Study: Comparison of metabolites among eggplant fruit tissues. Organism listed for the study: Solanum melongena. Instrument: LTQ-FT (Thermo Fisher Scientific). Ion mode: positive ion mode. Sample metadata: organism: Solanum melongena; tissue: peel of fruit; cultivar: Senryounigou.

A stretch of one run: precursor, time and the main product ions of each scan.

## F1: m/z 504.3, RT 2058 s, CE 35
+++ (33-100%): 469.2 / 325.2. ++ (8-33%): 486.8 / 233.3 / 307.4. + (0-8%): 215.3.

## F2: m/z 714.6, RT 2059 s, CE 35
+++ (33-100%): 696.4. ++ (8-33%): 534.4. + (0-8%): 573.5.

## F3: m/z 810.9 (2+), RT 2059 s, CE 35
+++ (33-100%): 737.1 / 680.1 / 736.4 / 1164.6. ++ (8-33%): 666.2 / 788.1 / 722.7 / 681.0 / 1165.6 / 1221.7 / 793.2 / 1065.6 / 738.1 / 1222.8 / 723.5. + (0-8%): 728.0 / 1166.7 / 789.1 / 1066.5 / 667.1 / 994.6 / 308.2 / 995.6 / 671.7 / 794.3.

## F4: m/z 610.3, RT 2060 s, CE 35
+++ (33-100%): 448.3 / 397.2. ++ (8-33%): 398.2 / 577.3 / 449.3 / 195.1 / 365.2 / 436.1 / 368.2 / 578.4 / 236.3. + (0-8%): 366.3 / 399.3.

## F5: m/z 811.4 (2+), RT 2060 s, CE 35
+++ (33-100%): 736.6 / 680.1. ++ (8-33%): 1164.6 / 737.6 / 666.1 / 1165.5 / 788.1 / 722.4 / 681.0. + (0-8%): 1221.6 / 723.1 / 1065.5 / 793.2 / 1222.6 / 789.0 / 994.5.

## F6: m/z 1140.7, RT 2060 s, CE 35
+++ (33-100%): 1081.6 / 1082.6 / 1121.6. ++ (8-33%): 1122.6 / 1083.6. + (0-8%): 1123.6 / 1084.6 / 1010.6.

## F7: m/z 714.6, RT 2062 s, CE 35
+++ (33-100%): 696.4. ++ (8-33%): 534.4. + (0-8%): 573.5.

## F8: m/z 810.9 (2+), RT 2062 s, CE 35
+++ (33-100%): 736.7 / 680.1. ++ (8-33%): 1164.6 / 788.3 / 737.6 / 681.0 / 722.7 / 1165.5 / 666.6 / 1065.6 / 665.8 / 1221.6. + (0-8%): 1222.7 / 793.2 / 727.9 / 1066.6 / 994.4.

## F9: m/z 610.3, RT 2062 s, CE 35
+++ (33-100%): 448.3 / 397.3. ++ (8-33%): 449.2 / 577.3 / 398.4 / 195.1 / 365.3 / 368.3 / 436.2. + (0-8%): 236.3 / 396.5 / 578.3.

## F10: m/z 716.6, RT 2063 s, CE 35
+++ (33-100%): 697.4 / 696.4. ++ (8-33%): 698.5 / 535.4 / 573.4 / 534.5. + (0-8%): 574.5.

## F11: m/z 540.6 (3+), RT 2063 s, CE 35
+++ (33-100%): 736.6. ++ (8-33%): 737.5 / 491.3. + (0-8%): 509.9 / 680.1 / 497.9 / 525.7.

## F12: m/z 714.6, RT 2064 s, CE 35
+++ (33-100%): 696.4. ++ (8-33%): 534.5. + (0-8%): 573.5.

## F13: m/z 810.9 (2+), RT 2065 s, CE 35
+++ (33-100%): 736.6 / 680.1. ++ (8-33%): 737.6 / 1164.6 / 722.6 / 666.1 / 1165.7 / 1221.7 / 788.1 / 681.0 / 793.2 / 1065.4 / 788.8. + (0-8%): 1222.6 / 1166.6 / 794.1 / 738.3 / 667.0 / 1066.4 / 994.4.

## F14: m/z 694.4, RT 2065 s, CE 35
+++ (33-100%): 353.2 / 514.8. ++ (8-33%): 261.3 / 335.3 / 497.3 / 243.4 / 659.4.

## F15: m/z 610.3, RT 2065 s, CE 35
+++ (33-100%): 448.3 / 397.3. ++ (8-33%): 398.3 / 449.3 / 577.3 / 195.2 / 365.2 / 368.2 / 436.4 / 236.2. + (0-8%): 396.5 / 578.3 / 592.3 / 348.3 / 366.2 / 434.2.

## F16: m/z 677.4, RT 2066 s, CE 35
+++ (33-100%): 485.0 / 353.3 / 467.3 / 261.3 / 659.1 / 435.3 / 497.4 / 291.4 / 281.3. ++ (8-33%): 453.2 / 660.5 / 315.2 / 514.3 / 317.8 / 517.6 / 305.2 / 311.3 / 485.7 / 415.3 / 417.5 / 299.3 / 249.2 / 305.9 / 579.5 / 229.2. + (0-8%): 448.7 / 567.4 / 323.1.

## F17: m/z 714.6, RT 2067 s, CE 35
+++ (33-100%): 696.4. ++ (8-33%): 534.4. + (0-8%): 573.5.

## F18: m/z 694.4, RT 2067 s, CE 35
+++ (33-100%): 353.3. ++ (8-33%): 514.9 / 261.3 / 335.4 / 497.3 / 514.2 / 243.3. + (0-8%): 659.3.

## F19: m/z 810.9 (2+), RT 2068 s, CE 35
+++ (33-100%): 736.6 / 679.8. ++ (8-33%): 680.6 / 737.6 / 1164.6 / 788.1 / 723.2 / 1165.6 / 793.2 / 665.9 / 1065.6 / 722.4. + (0-8%): 1221.6 / 666.5 / 1222.7 / 1066.6 / 1166.6 / 994.6 / 727.8.

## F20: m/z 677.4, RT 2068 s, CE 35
+++ (33-100%): 467.2 / 485.3 / 353.3. ++ (8-33%): 417.2 / 335.2 / 484.4 / 626.7 / 453.4 / 551.7 / 435.4 / 659.1 / 291.4 / 659.8 / 323.4 / 497.4 / 261.1 / 281.5. + (0-8%): 620.7 / 461.4 / 469.6 / 229.3 / 660.5 / 641.5 / 428.7 / 436.9 / 405.5 / 425.3 / 513.6.

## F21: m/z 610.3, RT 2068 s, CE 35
+++ (33-100%): 397.3 / 448.3. ++ (8-33%): 398.3 / 577.3 / 449.3 / 195.2 / 365.3 / 436.3 / 348.1 / 236.2 / 368.2. + (0-8%): 578.3 / 450.4.

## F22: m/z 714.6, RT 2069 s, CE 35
+++ (33-100%): 696.4. ++ (8-33%): 534.4. + (0-8%): 573.5.

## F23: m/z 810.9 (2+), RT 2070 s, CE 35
+++ (33-100%): 736.7 / 680.0. ++ (8-33%): 737.6 / 1164.6 / 722.6 / 1165.6 / 681.1 / 788.1 / 666.6 / 1221.6. + (0-8%): 665.9 / 793.3 / 1065.5 / 727.7 / 1222.6 / 1066.4.

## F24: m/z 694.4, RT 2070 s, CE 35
+++ (33-100%): 353.3. ++ (8-33%): 515.0 / 497.3 / 261.3 / 335.3 / 243.3. + (0-8%): 659.1 / 595.4.

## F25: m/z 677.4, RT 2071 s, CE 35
+++ (33-100%): 467.2 / 353.5 / 485.0 / 435.3 / 622.3. ++ (8-33%): 273.4 / 604.4 / 497.4 / 486.5 / 301.4 / 291.3 / 492.2 / 515.1. + (0-8%): 417.6 / 627.4 / 261.4 / 243.3 / 563.9 / 645.2 / 251.2 / 515.7 / 453.5 / 659.6 / 624.4 / 315.3 / 631.4 / 479.3 / 279.3.

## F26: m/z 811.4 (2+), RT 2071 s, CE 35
+++ (33-100%): 680.1 / 737.1 / 736.4. ++ (8-33%): 1164.6 / 666.2 / 788.2 / 1165.7 / 723.1 / 681.1 / 1065.5 / 722.4 / 1221.6 / 793.2 / 727.6 / 1066.5. + (0-8%): 1222.6 / 994.6 / 789.2 / 1166.7 / 793.9 / 728.7.

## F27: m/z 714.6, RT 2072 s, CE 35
+++ (33-100%): 696.4. ++ (8-33%): 534.5. + (0-8%): 573.5.

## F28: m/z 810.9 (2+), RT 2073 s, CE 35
+++ (33-100%): 736.6 / 680.1. ++ (8-33%): 1164.6 / 788.1 / 666.0 / 737.6 / 722.6 / 1165.6 / 681.1 / 1221.6 / 1065.5 / 1222.5. + (0-8%): 793.2 / 727.6 / 788.9 / 667.1 / 1166.6 / 1066.5 / 994.5.

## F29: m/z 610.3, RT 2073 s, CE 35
+++ (33-100%): 397.2 / 448.3. ++ (8-33%): 398.3 / 449.3 / 577.4 / 365.2 / 436.2 / 195.1 / 236.2 / 368.4. + (0-8%): 578.4 / 366.3.

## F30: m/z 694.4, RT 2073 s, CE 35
+++ (33-100%): 353.2 / 514.7. ++ (8-33%): 261.4 / 335.4 / 659.2 / 497.4 / 243.2 / 484.7 / 595.6. + (0-8%): 485.3 / 354.2 / 597.5 / 317.3 / 442.4.
